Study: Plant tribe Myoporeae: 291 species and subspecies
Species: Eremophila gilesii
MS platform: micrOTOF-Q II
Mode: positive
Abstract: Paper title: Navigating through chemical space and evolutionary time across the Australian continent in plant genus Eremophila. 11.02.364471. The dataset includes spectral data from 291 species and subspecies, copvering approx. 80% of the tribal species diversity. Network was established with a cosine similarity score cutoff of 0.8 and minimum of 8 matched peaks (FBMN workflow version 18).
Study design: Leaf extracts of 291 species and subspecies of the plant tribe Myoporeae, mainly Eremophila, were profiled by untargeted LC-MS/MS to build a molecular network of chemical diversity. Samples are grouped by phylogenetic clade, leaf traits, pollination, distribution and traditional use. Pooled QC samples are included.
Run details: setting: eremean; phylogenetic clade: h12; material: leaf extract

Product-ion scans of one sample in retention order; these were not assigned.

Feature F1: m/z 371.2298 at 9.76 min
peak 317.2094 / 66 | peak 163.0739 / 100 | peak 153.0902 / 64 | peak 137.1317 / 78 | peak 135.0830 / 59 | peak 123.1172 / 69 | peak 121.1000 / 84 | peak 107.0857 / 94 | peak 95.0852 / 94 | peak 81.0701 / 77

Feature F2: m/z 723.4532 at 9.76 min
peak 372.2463 / 14 | peak 371.2407 / 78 | peak 370.2687 / 5 | peak 355.2484 / 18 | peak 354.2344 / 21 | peak 353.2330 / 100 | peak 337.2383 / 10 | peak 335.2193 / 17 | peak 319.2285 / 5 | peak 317.2131 / 10

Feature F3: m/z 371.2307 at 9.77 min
peak 317.2082 / 74 | peak 163.0750 / 82 | peak 137.1305 / 70 | peak 131.0860 / 51 | peak 123.1171 / 51 | peak 121.1007 / 60 | peak 109.1024 / 59 | peak 107.0852 / 100 | peak 95.0860 / 86 | peak 81.0691 / 92

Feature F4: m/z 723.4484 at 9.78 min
peak 372.2442 / 18 | peak 371.2414 / 64 | peak 370.2511 / 7 | peak 355.2467 / 19 | peak 354.2346 / 25 | peak 353.2321 / 100 | peak 337.2389 / 18 | peak 335.2206 / 24 | peak 319.2233 / 8 | peak 317.2123 / 9

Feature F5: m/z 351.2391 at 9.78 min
peak 317.2082 / 74 | peak 299.2029 / 60 | peak 173.1317 / 59 | peak 123.1169 / 79 | peak 121.1018 / 72 | peak 109.1005 / 68 | peak 107.0860 / 96 | peak 95.0855 / 100 | peak 93.0704 / 76 | peak 81.0690 / 70

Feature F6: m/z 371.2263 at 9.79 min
peak 163.0761 / 80 | peak 137.1320 / 99 | peak 135.0797 / 56 | peak 123.1197 / 55 | peak 121.1004 / 62 | peak 109.1009 / 67 | peak 107.0852 / 100 | peak 95.0856 / 94 | peak 93.0711 / 58 | peak 81.0703 / 96

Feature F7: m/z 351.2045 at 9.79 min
peak 317.2096 / 78 | peak 299.1994 / 68 | peak 145.1008 / 55 | peak 123.1172 / 94 | peak 121.1013 / 66 | peak 109.1013 / 73 | peak 107.0856 / 100 | peak 95.0852 / 81 | peak 93.0696 / 72 | peak 81.0700 / 72

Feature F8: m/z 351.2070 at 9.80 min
peak 299.2025 / 59 | peak 147.1169 / 58 | peak 123.1174 / 100 | peak 121.1002 / 68 | peak 109.0999 / 65 | peak 107.0856 / 92 | peak 95.0853 / 98 | peak 93.0698 / 66 | peak 81.0695 / 64 | peak 69.0694 / 58

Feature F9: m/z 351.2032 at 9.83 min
peak 147.1159 / 38 | peak 133.1007 / 36 | peak 127.1108 / 63 | peak 123.1160 / 41 | peak 123.0811 / 36 | peak 121.0638 / 100 | peak 109.1029 / 34 | peak 107.0844 / 69 | peak 95.0866 / 34 | peak 93.0694 / 66

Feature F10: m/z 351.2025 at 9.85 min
peak 177.1262 / 29 | peak 163.0754 / 29 | peak 135.0791 / 30 | peak 127.1130 / 36 | peak 121.0647 / 100 | peak 119.0839 / 30 | peak 109.1002 / 28 | peak 107.0870 / 46 | peak 95.0859 / 30 | peak 93.0694 / 41

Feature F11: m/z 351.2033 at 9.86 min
peak 263.2015 / 26 | peak 177.1257 / 29 | peak 155.1057 / 32 | peak 135.0797 / 27 | peak 127.1114 / 40 | peak 121.0642 / 100 | peak 109.0997 / 28 | peak 107.0851 / 38 | peak 95.0851 / 28 | peak 93.0692 / 37

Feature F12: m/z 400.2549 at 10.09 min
peak 348.2235 / 18 | peak 347.2205 / 100 | peak 329.2098 / 30 | peak 316.1975 / 15 | peak 315.1958 / 54 | peak 297.1894 / 21 | peak 287.2010 / 26 | peak 269.1880 / 36 | peak 173.1314 / 11 | peak 107.0855 / 24

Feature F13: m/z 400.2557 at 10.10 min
peak 348.2224 / 23 | peak 347.2213 / 100 | peak 329.2124 / 27 | peak 316.1999 / 13 | peak 315.1944 / 49 | peak 297.1872 / 22 | peak 287.2051 / 30 | peak 269.1934 / 16 | peak 135.1149 / 14 | peak 107.0867 / 12

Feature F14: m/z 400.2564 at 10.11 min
peak 348.2213 / 26 | peak 347.2220 / 100 | peak 329.2103 / 28 | peak 316.1932 / 15 | peak 315.1941 / 46 | peak 297.1820 / 27 | peak 287.2014 / 32 | peak 269.1894 / 17 | peak 173.1314 / 12 | peak 107.0857 / 15

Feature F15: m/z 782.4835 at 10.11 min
peak 401.2680 / 15 | peak 400.3356 / 6 | peak 400.2681 / 40 | peak 385.2447 / 5 | peak 384.2388 / 14 | peak 383.2404 / 41 | peak 366.2340 / 14 | peak 365.2289 / 100 | peak 348.2265 / 6 | peak 347.2205 / 50

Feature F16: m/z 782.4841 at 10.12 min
peak 401.2721 / 11 | peak 400.2737 / 37 | peak 385.2524 / 3 | peak 384.2552 / 10 | peak 383.2437 / 40 | peak 367.2419 / 4 | peak 366.2366 / 19 | peak 365.2302 / 100 | peak 348.2307 / 11 | peak 347.2207 / 40

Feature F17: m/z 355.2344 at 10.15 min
peak 320.2305 / 48 | peak 319.2251 / 95 | peak 301.2139 / 66 | peak 137.0954 / 44 | peak 135.1166 / 63 | peak 121.1021 / 78 | peak 119.0847 / 50 | peak 109.1012 / 47 | peak 107.0857 / 100 | peak 95.0858 / 79

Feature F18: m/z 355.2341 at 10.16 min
peak 319.2265 / 100 | peak 301.2154 / 68 | peak 251.1633 / 35 | peak 137.0964 / 34 | peak 121.1016 / 37 | peak 109.1013 / 48 | peak 107.0855 / 90 | peak 95.0857 / 63 | peak 93.0703 / 35 | peak 81.0694 / 33

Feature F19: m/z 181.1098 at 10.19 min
peak 135.1175 / 80 | peak 121.1007 / 39 | peak 119.0856 / 26 | peak 107.0851 / 100 | peak 105.0686 / 32 | peak 95.0860 / 46 | peak 93.0704 / 66 | peak 91.0534 / 32 | peak 79.0539 / 44 | peak 69.0701 / 24

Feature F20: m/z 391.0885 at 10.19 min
peak 376.0768 / 100 | peak 362.0560 / 27 | peak 361.1315 / 19 | peak 361.0532 / 90 | peak 359.0683 / 16 | peak 358.0664 / 60 | peak 333.0557 / 44 | peak 330.0822 / 17 | peak 140.0507 / 14 | peak 133.1130 / 18

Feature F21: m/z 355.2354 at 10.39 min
peak 161.1321 / 25 | peak 147.1170 / 23 | peak 121.1031 / 25 | peak 109.1004 / 40 | peak 107.0845 / 45 | peak 105.0691 / 27 | peak 97.0635 / 25 | peak 95.0853 / 100 | peak 93.0689 / 21 | peak 81.0719 / 33

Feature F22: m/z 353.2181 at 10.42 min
peak 135.1148 / 48 | peak 133.1022 / 53 | peak 123.1190 / 47 | peak 121.1020 / 44 | peak 119.0871 / 58 | peak 107.0851 / 82 | peak 105.0688 / 47 | peak 95.0861 / 100 | peak 93.0708 / 47 | peak 81.0692 / 57

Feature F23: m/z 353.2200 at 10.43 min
peak 161.1301 / 67 | peak 135.1163 / 58 | peak 133.1018 / 55 | peak 123.1157 / 66 | peak 121.1023 / 67 | peak 109.1011 / 75 | peak 107.0855 / 100 | peak 105.0685 / 71 | peak 95.0855 / 98 | peak 93.0711 / 63

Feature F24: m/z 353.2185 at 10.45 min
peak 149.1321 / 49 | peak 135.1154 / 58 | peak 123.1156 / 93 | peak 121.1017 / 57 | peak 119.0862 / 59 | peak 109.0994 / 74 | peak 107.0849 / 85 | peak 95.0854 / 100 | peak 93.0695 / 65 | peak 81.0697 / 62

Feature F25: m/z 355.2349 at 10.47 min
peak 175.1480 / 71 | peak 133.1007 / 77 | peak 123.1173 / 78 | peak 121.1017 / 75 | peak 119.0865 / 65 | peak 109.1009 / 81 | peak 107.0855 / 100 | peak 95.0853 / 97 | peak 93.0695 / 68 | peak 81.0699 / 72

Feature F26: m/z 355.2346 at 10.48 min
peak 301.2131 / 58 | peak 255.2108 / 55 | peak 175.1469 / 66 | peak 147.1185 / 59 | peak 123.1169 / 57 | peak 121.1012 / 74 | peak 109.1004 / 60 | peak 107.0857 / 100 | peak 95.0856 / 95 | peak 81.0695 / 71

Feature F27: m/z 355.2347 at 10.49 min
peak 255.2124 / 67 | peak 175.1465 / 69 | peak 161.1335 / 66 | peak 147.1159 / 65 | peak 135.1162 / 68 | peak 121.1013 / 81 | peak 109.1012 / 90 | peak 107.0853 / 100 | peak 95.0865 / 88 | peak 81.0705 / 67

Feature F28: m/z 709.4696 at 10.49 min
peak 356.2508 / 9 | peak 355.2480 / 46 | peak 353.2334 / 8 | peak 338.2390 / 11 | peak 337.2358 / 53 | peak 320.2287 / 19 | peak 319.2260 / 100 | peak 302.2195 / 7 | peak 301.2191 / 25 | peak 273.2203 / 6

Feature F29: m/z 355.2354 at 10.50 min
peak 175.1485 / 75 | peak 149.1324 / 70 | peak 135.1158 / 67 | peak 133.1013 / 62 | peak 123.1172 / 71 | peak 109.1019 / 65 | peak 107.0860 / 100 | peak 95.0854 / 98 | peak 93.0701 / 70 | peak 81.0695 / 66

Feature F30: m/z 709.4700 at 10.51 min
peak 356.2519 / 11 | peak 355.2458 / 46 | peak 353.2319 / 7 | peak 338.2377 / 13 | peak 337.2372 / 62 | peak 320.2289 / 22 | peak 319.2266 / 100 | peak 302.2184 / 7 | peak 301.2150 / 27 | peak 273.2214 / 6

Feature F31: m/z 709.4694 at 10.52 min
peak 356.2513 / 10 | peak 355.2483 / 45 | peak 353.2376 / 5 | peak 338.2423 / 14 | peak 337.2371 / 57 | peak 320.2288 / 19 | peak 319.2275 / 100 | peak 302.2191 / 5 | peak 301.2143 / 31 | peak 273.2199 / 7

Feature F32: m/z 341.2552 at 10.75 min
peak 305.2452 / 43 | peak 149.1323 / 44 | peak 135.1171 / 40 | peak 121.1001 / 48 | peak 109.1007 / 90 | peak 107.0853 / 78 | peak 95.0849 / 100 | peak 93.0701 / 46 | peak 83.0845 / 42 | peak 81.0699 / 57

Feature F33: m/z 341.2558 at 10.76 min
peak 305.2448 / 47 | peak 135.1172 / 44 | peak 133.1014 / 53 | peak 123.1183 / 37 | peak 121.1006 / 63 | peak 109.1009 / 80 | peak 107.0854 / 66 | peak 95.0845 / 100 | peak 93.0703 / 36 | peak 81.0695 / 57

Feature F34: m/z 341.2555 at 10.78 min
peak 305.2494 / 50 | peak 135.1164 / 53 | peak 123.1173 / 44 | peak 121.1005 / 61 | peak 109.1014 / 100 | peak 107.0856 / 70 | peak 97.1014 / 46 | peak 95.0849 / 95 | peak 93.0708 / 56 | peak 81.0703 / 62

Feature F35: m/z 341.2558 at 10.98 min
peak 305.2449 / 66 | peak 147.1176 / 35 | peak 135.1176 / 100 | peak 133.1010 / 38 | peak 121.1016 / 49 | peak 109.1020 / 66 | peak 107.0858 / 60 | peak 95.0857 / 70 | peak 93.0696 / 44 | peak 81.0701 / 37

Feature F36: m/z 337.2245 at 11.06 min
peak 147.1172 / 47 | peak 123.1180 / 42 | peak 121.1015 / 45 | peak 109.0996 / 59 | peak 107.0854 / 59 | peak 97.1008 / 39 | peak 95.0854 / 100 | peak 93.0711 / 51 | peak 83.0858 / 40 | peak 81.0691 / 78

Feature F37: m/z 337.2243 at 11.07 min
peak 161.1324 / 42 | peak 147.1157 / 60 | peak 133.1000 / 47 | peak 121.1010 / 47 | peak 109.1013 / 73 | peak 107.0861 / 65 | peak 95.0852 / 100 | peak 93.0707 / 54 | peak 83.0850 / 49 | peak 81.0698 / 80

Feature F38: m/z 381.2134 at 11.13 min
peak 331.1877 / 40 | peak 313.1812 / 65 | peak 303.1942 / 49 | peak 295.1672 / 54 | peak 285.1850 / 100 | peak 239.1790 / 41 | peak 163.1485 / 44 | peak 149.0600 / 69 | peak 135.1160 / 40 | peak 107.0854 / 60

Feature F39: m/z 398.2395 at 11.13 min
peak 345.2116 / 33 | peak 331.1893 / 66 | peak 313.1790 / 70 | peak 305.2106 / 75 | peak 303.1919 / 41 | peak 295.1662 / 72 | peak 287.2016 / 45 | peak 285.1847 / 100 | peak 267.1730 / 37 | peak 149.0602 / 36

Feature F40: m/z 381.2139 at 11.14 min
peak 313.1800 / 76 | peak 305.2134 / 44 | peak 303.1951 / 44 | peak 295.1703 / 53 | peak 287.1989 / 44 | peak 285.1866 / 100 | peak 267.1722 / 59 | peak 163.1474 / 45 | peak 149.0582 / 46 | peak 107.0855 / 58

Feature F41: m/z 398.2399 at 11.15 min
peak 345.2009 / 27 | peak 331.1911 / 44 | peak 313.1802 / 72 | peak 305.2119 / 63 | peak 303.1909 / 45 | peak 295.1718 / 37 | peak 285.1835 / 100 | peak 267.1751 / 30 | peak 149.0595 / 43 | peak 107.0844 / 30

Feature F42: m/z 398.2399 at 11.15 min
peak 331.1880 / 68 | peak 313.1800 / 79 | peak 305.2150 / 59 | peak 303.1931 / 44 | peak 295.1698 / 47 | peak 287.1999 / 42 | peak 285.1847 / 100 | peak 267.1776 / 37 | peak 149.0608 / 48 | peak 107.0861 / 45

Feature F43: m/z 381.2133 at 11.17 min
peak 313.1779 / 68 | peak 303.1938 / 41 | peak 295.1685 / 55 | peak 285.1840 / 100 | peak 267.1744 / 46 | peak 163.1479 / 43 | peak 159.1165 / 38 | peak 149.0596 / 57 | peak 147.1160 / 43 | peak 107.0852 / 63

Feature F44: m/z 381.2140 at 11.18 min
peak 313.1812 / 57 | peak 305.2128 / 33 | peak 303.1919 / 36 | peak 295.1687 / 40 | peak 285.1849 / 100 | peak 267.1736 / 41 | peak 163.1461 / 35 | peak 149.0598 / 49 | peak 121.1017 / 38 | peak 107.0857 / 56

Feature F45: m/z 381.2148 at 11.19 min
peak 331.1888 / 42 | peak 313.1796 / 71 | peak 305.2097 / 43 | peak 303.1953 / 44 | peak 295.1686 / 47 | peak 285.1826 / 100 | peak 267.1725 / 51 | peak 163.1458 / 41 | peak 149.0601 / 49 | peak 107.0854 / 74

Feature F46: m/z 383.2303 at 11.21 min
peak 313.1760 / 62 | peak 295.1681 / 60 | peak 287.1997 / 79 | peak 285.1847 / 80 | peak 267.1721 / 58 | peak 151.0756 / 69 | peak 149.0601 / 75 | peak 133.1002 / 58 | peak 107.0857 / 100 | peak 95.0853 / 59

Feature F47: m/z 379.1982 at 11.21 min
peak 331.1906 / 46 | peak 313.1784 / 57 | peak 285.1838 / 100 | peak 239.1800 / 43 | peak 163.1475 / 43 | peak 149.0588 / 43 | peak 147.1164 / 46 | peak 123.1185 / 45 | peak 107.0856 / 48 | peak 93.0695 / 42

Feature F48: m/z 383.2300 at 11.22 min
peak 287.1999 / 73 | peak 285.1864 / 57 | peak 179.1033 / 62 | peak 173.1327 / 56 | peak 151.0764 / 50 | peak 135.1161 / 56 | peak 133.1004 / 57 | peak 123.0802 / 49 | peak 107.0856 / 100 | peak 93.0713 / 49

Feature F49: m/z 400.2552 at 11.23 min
peak 333.2086 / 53 | peak 315.1956 / 100 | peak 297.1872 / 52 | peak 287.1995 / 75 | peak 269.1931 / 49 | peak 251.1789 / 38 | peak 179.0698 / 59 | peak 173.1364 / 41 | peak 151.0751 / 42 | peak 107.0859 / 69

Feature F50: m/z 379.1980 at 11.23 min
peak 313.1828 / 56 | peak 305.2067 / 53 | peak 295.1677 / 49 | peak 285.1868 / 100 | peak 267.1713 / 60 | peak 147.1175 / 46 | peak 137.0597 / 58 | peak 133.1001 / 49 | peak 123.1160 / 63 | peak 107.0857 / 89

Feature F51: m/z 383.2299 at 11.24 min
peak 315.1930 / 57 | peak 287.1995 / 85 | peak 179.1041 / 86 | peak 179.0718 / 67 | peak 173.1328 / 72 | peak 151.0764 / 65 | peak 135.1150 / 55 | peak 133.1009 / 56 | peak 107.0863 / 100 | peak 93.0691 / 60

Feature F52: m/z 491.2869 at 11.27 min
peak 320.2277 / 16 | peak 319.2264 / 49 | peak 302.2173 / 29 | peak 301.2162 / 100 | peak 283.2029 / 26 | peak 273.2175 / 18 | peak 255.2090 / 16 | peak 175.1464 / 18 | peak 147.1144 / 13 | peak 95.0862 / 20

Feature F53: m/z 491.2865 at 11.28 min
peak 320.2294 / 20 | peak 319.2266 / 90 | peak 302.2232 / 17 | peak 301.2173 / 100 | peak 283.2058 / 28 | peak 273.2194 / 24 | peak 255.2081 / 17 | peak 245.1544 / 18 | peak 235.1266 / 18 | peak 107.0846 / 16

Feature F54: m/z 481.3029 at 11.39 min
peak 320.2354 / 16 | peak 319.2268 / 78 | peak 302.2196 / 16 | peak 301.2148 / 69 | peak 283.2082 / 13 | peak 255.2095 / 16 | peak 147.1153 / 14 | peak 127.0768 / 14 | peak 109.0645 / 100 | peak 81.0690 / 28

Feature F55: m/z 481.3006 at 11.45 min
peak 320.2342 / 17 | peak 319.2266 / 97 | peak 301.2146 / 80 | peak 283.2066 / 24 | peak 255.2084 / 26 | peak 147.1151 / 19 | peak 127.0736 / 17 | peak 109.1009 / 17 | peak 109.0656 / 100 | peak 81.0701 / 23

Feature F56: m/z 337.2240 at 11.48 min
peak 301.2171 / 48 | peak 147.1169 / 64 | peak 123.1161 / 55 | peak 109.1016 / 60 | peak 107.0861 / 55 | peak 97.1000 / 38 | peak 95.0854 / 100 | peak 93.0686 / 43 | peak 83.0849 / 47 | peak 81.0701 / 63

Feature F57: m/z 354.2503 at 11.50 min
peak 337.2359 / 32 | peak 319.2265 / 100 | peak 301.2134 / 75 | peak 283.2034 / 32 | peak 123.1175 / 33 | peak 109.1026 / 29 | peak 107.0850 / 30 | peak 97.1005 / 40 | peak 95.0863 / 31 | peak 83.0854 / 30

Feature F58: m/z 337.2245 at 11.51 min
peak 147.1171 / 59 | peak 133.1004 / 46 | peak 123.1175 / 52 | peak 121.1015 / 45 | peak 109.1009 / 67 | peak 107.0855 / 59 | peak 95.0855 / 100 | peak 93.0697 / 45 | peak 83.0853 / 60 | peak 81.0697 / 71

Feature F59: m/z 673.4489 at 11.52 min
peak 339.2396 / 2 | peak 338.2406 / 21 | peak 337.2368 / 100 | peak 320.2312 / 6 | peak 319.2281 / 29 | peak 301.2144 / 3

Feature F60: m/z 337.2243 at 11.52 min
peak 147.1158 / 59 | peak 133.1014 / 39 | peak 123.1170 / 57 | peak 121.1018 / 52 | peak 109.1013 / 68 | peak 107.0852 / 60 | peak 95.0854 / 100 | peak 93.0699 / 47 | peak 83.0853 / 57 | peak 81.0696 / 71

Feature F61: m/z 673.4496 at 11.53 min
peak 339.2400 / 3 | peak 338.2394 / 20 | peak 337.2368 / 100 | peak 320.2290 / 5 | peak 319.2265 / 27 | peak 301.2165 / 3

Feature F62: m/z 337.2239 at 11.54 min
peak 147.1174 / 62 | peak 133.1011 / 48 | peak 123.1164 / 68 | peak 121.1003 / 53 | peak 109.1012 / 82 | peak 107.0854 / 65 | peak 95.0853 / 100 | peak 93.0693 / 54 | peak 83.0853 / 73 | peak 81.0692 / 74

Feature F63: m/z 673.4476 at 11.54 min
peak 339.2427 / 3 | peak 338.2415 / 23 | peak 337.2369 / 100 | peak 320.2298 / 5 | peak 319.2267 / 31 | peak 301.2177 / 3

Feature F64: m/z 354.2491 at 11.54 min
peak 337.2363 / 41 | peak 319.2267 / 100 | peak 301.2157 / 82 | peak 147.1166 / 26 | peak 123.1163 / 31 | peak 121.1012 / 34 | peak 109.1006 / 54 | peak 95.0855 / 44 | peak 83.0857 / 39 | peak 81.0697 / 32

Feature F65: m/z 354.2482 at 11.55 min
peak 337.2353 / 31 | peak 319.2280 / 100 | peak 301.2160 / 91 | peak 147.1160 / 28 | peak 123.1181 / 42 | peak 121.1016 / 35 | peak 109.1007 / 51 | peak 107.0860 / 29 | peak 95.0857 / 43 | peak 81.0695 / 31

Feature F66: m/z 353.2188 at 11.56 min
peak 319.2248 / 100 | peak 301.2155 / 75 | peak 135.1155 / 29 | peak 123.1169 / 47 | peak 121.1011 / 34 | peak 109.1019 / 40 | peak 107.0862 / 28 | peak 95.0854 / 58 | peak 83.0846 / 34 | peak 81.0694 / 41

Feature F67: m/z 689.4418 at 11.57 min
peak 354.2473 / 9 | peak 353.2326 / 48 | peak 338.2381 / 23 | peak 337.2384 / 100 | peak 335.2243 / 5 | peak 320.2350 / 4 | peak 319.2257 / 23 | peak 317.2094 / 5 | peak 301.2156 / 3 | peak 299.2029 / 3

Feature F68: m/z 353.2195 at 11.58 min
peak 319.2273 / 100 | peak 301.2166 / 92 | peak 123.1165 / 62 | peak 121.1003 / 64 | peak 109.1019 / 76 | peak 107.0853 / 84 | peak 95.0853 / 73 | peak 93.0701 / 52 | peak 83.0849 / 51 | peak 81.0697 / 65

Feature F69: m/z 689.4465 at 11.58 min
peak 354.2398 / 16 | peak 353.2324 / 48 | peak 338.2408 / 22 | peak 337.2358 / 100 | peak 335.2266 / 9 | peak 321.2434 / 5 | peak 320.2309 / 9 | peak 319.2234 / 26 | peak 317.2036 / 5 | peak 301.2103 / 5

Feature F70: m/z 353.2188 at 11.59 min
peak 319.2278 / 95 | peak 301.2169 / 64 | peak 123.1148 / 58 | peak 121.1007 / 64 | peak 109.1023 / 57 | peak 107.0858 / 79 | peak 95.0851 / 100 | peak 93.0699 / 54 | peak 83.0858 / 40 | peak 81.0686 / 69

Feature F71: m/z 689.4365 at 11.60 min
peak 355.2368 / 6 | peak 354.2479 / 14 | peak 353.2313 / 44 | peak 338.2416 / 13 | peak 337.2363 / 100 | peak 335.2237 / 10 | peak 321.2378 / 8 | peak 320.2244 / 7 | peak 319.2274 / 40 | peak 317.2076 / 7

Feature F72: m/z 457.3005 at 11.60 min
peak 319.2247 / 73 | peak 302.2162 / 21 | peak 301.2194 / 100 | peak 283.2061 / 19 | peak 273.2353 / 23 | peak 255.2222 / 16 | peak 199.1431 / 17 | peak 193.1236 / 16 | peak 123.1156 / 18 | peak 81.0682 / 18

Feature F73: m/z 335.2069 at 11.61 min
peak 147.1145 / 55 | peak 123.1154 / 51 | peak 121.1010 / 69 | peak 119.0869 / 53 | peak 109.1009 / 79 | peak 107.0859 / 67 | peak 95.0851 / 100 | peak 93.0703 / 58 | peak 83.0855 / 61 | peak 81.0696 / 75

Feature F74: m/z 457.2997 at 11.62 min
peak 319.2229 / 59 | peak 302.2157 / 21 | peak 301.2147 / 100 | peak 283.2022 / 24 | peak 273.2159 / 18 | peak 265.1961 / 16 | peak 165.1244 / 14 | peak 161.1362 / 13 | peak 121.1053 / 16 | peak 95.0844 / 14

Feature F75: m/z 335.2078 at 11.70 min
peak 147.1156 / 69 | peak 145.1032 / 50 | peak 133.0995 / 65 | peak 123.1168 / 70 | peak 121.1021 / 70 | peak 109.1026 / 65 | peak 107.0845 / 77 | peak 95.0853 / 100 | peak 83.0859 / 55 | peak 81.0689 / 85

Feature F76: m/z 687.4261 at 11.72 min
peak 353.2374 / 2 | peak 339.2432 / 2 | peak 338.2420 / 21 | peak 337.2365 / 100 | peak 335.2251 / 4 | peak 333.2002 / 3 | peak 320.2284 / 6 | peak 319.2270 / 27 | peak 317.2146 / 3 | peak 301.2160 / 11

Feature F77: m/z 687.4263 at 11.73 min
peak 338.2413 / 20 | peak 337.2366 / 100 | peak 320.2285 / 5 | peak 319.2256 / 25 | peak 302.2233 / 4 | peak 301.2154 / 11 | peak 283.2040 / 2 | peak 273.2199 / 3

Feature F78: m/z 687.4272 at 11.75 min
peak 339.2412 / 2 | peak 338.2406 / 24 | peak 337.2361 / 100 | peak 320.2285 / 6 | peak 319.2254 / 27 | peak 302.2187 / 3 | peak 301.2151 / 15 | peak 273.2194 / 3 | peak 255.2112 / 2

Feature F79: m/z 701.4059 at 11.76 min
peak 352.2180 / 10 | peak 351.2165 / 38 | peak 335.2247 / 7 | peak 334.2080 / 24 | peak 333.2069 / 100 | peak 316.1988 / 9 | peak 315.1946 / 59 | peak 297.1836 / 8 | peak 289.2139 / 23 | peak 287.2002 / 8

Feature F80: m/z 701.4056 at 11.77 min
peak 352.2271 / 9 | peak 351.2146 / 49 | peak 334.2112 / 21 | peak 333.2037 / 100 | peak 316.1987 / 12 | peak 315.1963 / 53 | peak 297.1820 / 8 | peak 290.2161 / 7 | peak 289.2150 / 22 | peak 287.1971 / 6

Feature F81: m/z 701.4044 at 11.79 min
peak 352.2175 / 17 | peak 351.2183 / 48 | peak 334.2069 / 20 | peak 333.2068 / 100 | peak 316.1989 / 10 | peak 315.1951 / 64 | peak 297.1850 / 9 | peak 290.2189 / 7 | peak 289.2153 / 28 | peak 287.1982 / 8

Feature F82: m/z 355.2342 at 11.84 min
peak 319.2262 / 36 | peak 301.2148 / 37 | peak 161.0973 / 44 | peak 133.0996 / 63 | peak 123.1160 / 85 | peak 121.0996 / 40 | peak 109.1009 / 100 | peak 107.0851 / 70 | peak 95.0856 / 50 | peak 81.0712 / 36

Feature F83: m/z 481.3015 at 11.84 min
peak 320.2317 / 16 | peak 319.2252 / 100 | peak 302.2239 / 14 | peak 301.2162 / 60 | peak 273.2180 / 22 | peak 255.2095 / 16 | peak 109.1014 / 15 | peak 109.0653 / 54 | peak 107.0835 / 10 | peak 81.0684 / 23

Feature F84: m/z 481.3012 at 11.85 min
peak 320.2330 / 29 | peak 319.2261 / 100 | peak 302.2225 / 18 | peak 301.2153 / 83 | peak 273.2217 / 23 | peak 255.2090 / 21 | peak 127.0753 / 20 | peak 109.0976 / 14 | peak 109.0645 / 94 | peak 81.0699 / 22

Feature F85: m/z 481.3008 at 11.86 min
peak 320.2280 / 22 | peak 319.2262 / 100 | peak 302.2168 / 18 | peak 301.2160 / 55 | peak 283.2039 / 17 | peak 273.2209 / 14 | peak 255.2096 / 22 | peak 109.0651 / 60 | peak 95.0845 / 17 | peak 81.0698 / 25

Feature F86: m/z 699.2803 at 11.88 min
peak 699.2858 / 14 | peak 697.3013 / 4 | peak 365.1226 / 5 | peak 364.0723 / 24 | peak 363.0712 / 100 | peak 337.2363 / 5 | peak 319.2287 / 8 | peak 307.2193 / 7 | peak 301.2097 / 5 | peak 207.1672 / 3

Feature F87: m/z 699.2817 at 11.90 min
peak 699.2874 / 19 | peak 697.2618 / 5 | peak 365.0731 / 5 | peak 364.0730 / 20 | peak 363.0711 / 100 | peak 362.7267 / 5 | peak 337.2267 / 7 | peak 319.2189 / 6 | peak 301.2175 / 5 | peak 83.0889 / 4

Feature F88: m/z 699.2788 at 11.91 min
peak 697.2967 / 5 | peak 365.0670 / 6 | peak 364.0742 / 21 | peak 363.0722 / 100 | peak 339.2452 / 4 | peak 335.2207 / 4 | peak 319.2213 / 6 | peak 229.1134 / 4 | peak 135.1196 / 5 | peak 93.0723 / 4

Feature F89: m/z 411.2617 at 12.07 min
peak 319.2286 / 81 | peak 301.2166 / 100 | peak 283.2045 / 27 | peak 173.1305 / 31 | peak 147.1179 / 38 | peak 109.1015 / 28 | peak 107.0862 / 27 | peak 95.0863 / 35 | peak 93.0687 / 37 | peak 81.0697 / 31

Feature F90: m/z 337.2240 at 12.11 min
peak 161.1332 / 46 | peak 149.1314 / 47 | peak 147.1163 / 61 | peak 119.0836 / 43 | peak 109.1012 / 63 | peak 107.0848 / 84 | peak 105.0694 / 44 | peak 95.0844 / 100 | peak 93.0698 / 56 | peak 81.0696 / 60

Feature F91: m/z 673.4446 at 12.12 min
peak 338.2387 / 25 | peak 337.2365 / 100 | peak 320.2292 / 12 | peak 319.2296 / 52 | peak 303.2221 / 5 | peak 302.2141 / 8 | peak 301.2177 / 32 | peak 273.2217 / 7 | peak 257.2080 / 5 | peak 255.2124 / 5

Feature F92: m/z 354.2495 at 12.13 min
peak 337.2369 / 72 | peak 320.2290 / 39 | peak 319.2283 / 91 | peak 301.2172 / 100 | peak 283.2018 / 43 | peak 255.2072 / 45 | peak 161.1312 / 44 | peak 147.1159 / 49 | peak 109.1017 / 69 | peak 107.0839 / 39

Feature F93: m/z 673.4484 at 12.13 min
peak 339.2509 / 5 | peak 338.2411 / 27 | peak 337.2374 / 100 | peak 320.2299 / 7 | peak 319.2264 / 41 | peak 302.2177 / 6 | peak 301.2181 / 18 | peak 283.2020 / 6 | peak 273.2186 / 6 | peak 255.2129 / 5

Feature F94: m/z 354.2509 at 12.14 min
peak 337.2377 / 58 | peak 319.2261 / 100 | peak 301.2146 / 80 | peak 273.2287 / 41 | peak 135.1165 / 36 | peak 133.0997 / 41 | peak 123.1160 / 41 | peak 109.1008 / 39 | peak 95.0859 / 58 | peak 81.0699 / 55

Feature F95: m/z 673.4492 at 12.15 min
peak 339.2427 / 6 | peak 338.2383 / 23 | peak 337.2374 / 100 | peak 320.2302 / 5 | peak 319.2240 / 20 | peak 301.2130 / 13 | peak 283.2040 / 2 | peak 273.2200 / 4 | peak 135.1140 / 2

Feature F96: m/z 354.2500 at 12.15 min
peak 337.2375 / 79 | peak 319.2240 / 100 | peak 301.2163 / 85 | peak 149.1322 / 41 | peak 147.1162 / 42 | peak 123.1161 / 53 | peak 109.1008 / 66 | peak 107.0859 / 39 | peak 95.0853 / 58 | peak 81.0693 / 40

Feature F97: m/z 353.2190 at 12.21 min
peak 319.2254 / 100 | peak 301.2127 / 76 | peak 147.1174 / 68 | peak 133.1011 / 64 | peak 123.1172 / 42 | peak 121.1005 / 55 | peak 109.1002 / 57 | peak 107.0851 / 72 | peak 95.0848 / 52 | peak 81.0701 / 48

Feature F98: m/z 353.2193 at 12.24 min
peak 299.1992 / 32 | peak 175.1470 / 26 | peak 151.1104 / 42 | peak 147.1145 / 43 | peak 133.1009 / 100 | peak 123.1161 / 35 | peak 121.1013 / 32 | peak 119.0862 / 26 | peak 107.0858 / 40 | peak 105.0693 / 25

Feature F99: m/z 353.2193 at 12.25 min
peak 299.1990 / 41 | peak 175.1468 / 26 | peak 151.1137 / 49 | peak 147.1159 / 46 | peak 133.1014 / 100 | peak 123.1177 / 30 | peak 121.1022 / 38 | peak 119.0843 / 33 | peak 107.0847 / 54 | peak 93.0695 / 32

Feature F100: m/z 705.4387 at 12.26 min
peak 355.2626 / 5 | peak 354.2341 / 12 | peak 353.2313 / 55 | peak 337.2355 / 9 | peak 336.2231 / 23 | peak 335.2213 / 100 | peak 319.2270 / 5 | peak 318.2112 / 9 | peak 317.2136 / 30 | peak 299.2049 / 4

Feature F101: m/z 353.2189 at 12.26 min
peak 299.1998 / 39 | peak 161.1317 / 25 | peak 151.1098 / 47 | peak 147.1169 / 42 | peak 133.1006 / 100 | peak 123.1168 / 36 | peak 121.1012 / 32 | peak 119.0840 / 32 | peak 107.0849 / 48 | peak 105.0689 / 30

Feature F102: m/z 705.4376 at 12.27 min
peak 689.4711 / 4 | peak 354.2329 / 13 | peak 353.2312 / 65 | peak 337.2358 / 9 | peak 336.2237 / 19 | peak 335.2186 / 100 | peak 333.2048 / 4 | peak 317.2118 / 21 | peak 299.2019 / 7 | peak 271.2036 / 4

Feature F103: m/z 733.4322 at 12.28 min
peak 381.2248 / 14 | peak 364.2174 / 23 | peak 363.2177 / 94 | peak 354.2369 / 15 | peak 353.2323 / 60 | peak 346.2114 / 16 | peak 345.2053 / 59 | peak 336.2263 / 22 | peak 335.2236 / 100 | peak 317.2117 / 24

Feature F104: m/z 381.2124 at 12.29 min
peak 313.1761 / 45 | peak 295.1680 / 38 | peak 285.1870 / 100 | peak 267.1752 / 73 | peak 165.0529 / 46 | peak 161.1322 / 39 | peak 147.1173 / 51 | peak 107.0497 / 55 | peak 95.0854 / 37 | peak 81.0695 / 36

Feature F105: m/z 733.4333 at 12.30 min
peak 364.2261 / 28 | peak 363.2141 / 100 | peak 354.2302 / 14 | peak 353.2340 / 54 | peak 346.2118 / 11 | peak 345.2047 / 68 | peak 336.2257 / 29 | peak 335.2202 / 91 | peak 317.2100 / 30 | peak 285.1905 / 20

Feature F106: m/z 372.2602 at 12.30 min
peak 335.2169 / 3 | peak 317.2106 / 3 | peak 279.1935 / 11 | peak 261.1857 / 4 | peak 135.1264 / 3 | peak 133.0996 / 4 | peak 128.1158 / 11 | peak 127.1116 / 100 | peak 119.0882 / 3 | peak 109.1003 / 34

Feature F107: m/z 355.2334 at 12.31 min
peak 299.1950 / 14 | peak 151.1112 / 15 | peak 147.1165 / 21 | peak 134.1071 / 13 | peak 133.1023 / 32 | peak 128.1141 / 13 | peak 127.1116 / 100 | peak 123.1165 / 18 | peak 110.1039 / 14 | peak 109.1012 / 70

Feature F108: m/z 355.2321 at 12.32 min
peak 299.1912 / 8 | peak 279.1895 / 8 | peak 147.1150 / 11 | peak 133.1008 / 20 | peak 128.1109 / 12 | peak 127.1122 / 100 | peak 121.1005 / 10 | peak 119.0850 / 13 | peak 109.1015 / 72 | peak 83.0863 / 8

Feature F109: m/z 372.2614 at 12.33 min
peak 297.2022 / 2 | peak 279.1955 / 11 | peak 261.1892 / 3 | peak 253.2115 / 2 | peak 128.1127 / 12 | peak 127.1112 / 100 | peak 110.1061 / 4 | peak 109.1014 / 30 | peak 83.0858 / 2 | peak 67.0542 / 4

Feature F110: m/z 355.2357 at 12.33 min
peak 151.1119 / 9 | peak 133.1004 / 15 | peak 128.1144 / 10 | peak 127.1123 / 100 | peak 121.1030 / 9 | peak 119.0844 / 9 | peak 110.1049 / 11 | peak 109.1000 / 74 | peak 107.0849 / 10 | peak 105.0688 / 8

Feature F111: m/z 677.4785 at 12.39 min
peak 340.2554 / 11 | peak 339.2532 / 53 | peak 338.2365 / 3 | peak 323.2488 / 3 | peak 322.2466 / 20 | peak 321.2406 / 100 | peak 304.2339 / 18 | peak 303.2315 / 75 | peak 285.2198 / 6 | peak 161.1359 / 3

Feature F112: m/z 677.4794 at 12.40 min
peak 340.2548 / 12 | peak 339.2534 / 47 | peak 323.2511 / 2 | peak 322.2451 / 20 | peak 321.2413 / 100 | peak 304.2335 / 17 | peak 303.2318 / 72 | peak 285.2207 / 6 | peak 185.1172 / 2 | peak 161.1301 / 3

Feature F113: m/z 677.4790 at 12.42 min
peak 340.2552 / 10 | peak 339.2525 / 53 | peak 323.2466 / 3 | peak 322.2448 / 21 | peak 321.2416 / 100 | peak 304.2355 / 14 | peak 303.2307 / 78 | peak 285.2217 / 6 | peak 267.2121 / 3 | peak 185.1154 / 3

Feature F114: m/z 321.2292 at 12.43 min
peak 147.1170 / 47 | peak 133.1006 / 52 | peak 121.1017 / 77 | peak 119.0863 / 63 | peak 109.1014 / 74 | peak 107.0854 / 80 | peak 105.0698 / 58 | peak 95.0854 / 100 | peak 93.0699 / 57 | peak 81.0701 / 73

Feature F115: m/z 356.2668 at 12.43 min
peak 303.2284 / 100 | peak 161.1315 / 66 | peak 149.1305 / 37 | peak 135.1146 / 35 | peak 133.1020 / 42 | peak 121.1013 / 67 | peak 109.1021 / 56 | peak 107.0847 / 51 | peak 95.0857 / 43 | peak 81.0691 / 38

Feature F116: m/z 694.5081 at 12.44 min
peak 357.2694 / 4 | peak 356.2727 / 6 | peak 341.2716 / 6 | peak 340.2549 / 25 | peak 339.2509 / 100 | peak 337.2356 / 10 | peak 322.2440 / 17 | peak 321.2418 / 69 | peak 319.2208 / 6 | peak 303.2313 / 19

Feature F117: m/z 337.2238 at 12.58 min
peak 147.1154 / 52 | peak 137.0955 / 99 | peak 135.1174 / 54 | peak 121.1010 / 90 | peak 119.0851 / 74 | peak 109.1027 / 94 | peak 107.0849 / 100 | peak 95.0858 / 96 | peak 93.0714 / 97 | peak 81.0707 / 64

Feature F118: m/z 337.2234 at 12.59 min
peak 147.1159 / 48 | peak 137.0957 / 93 | peak 135.1172 / 50 | peak 133.0994 / 49 | peak 121.1006 / 52 | peak 119.0860 / 89 | peak 107.0857 / 100 | peak 95.0861 / 76 | peak 93.0697 / 75 | peak 81.0706 / 53
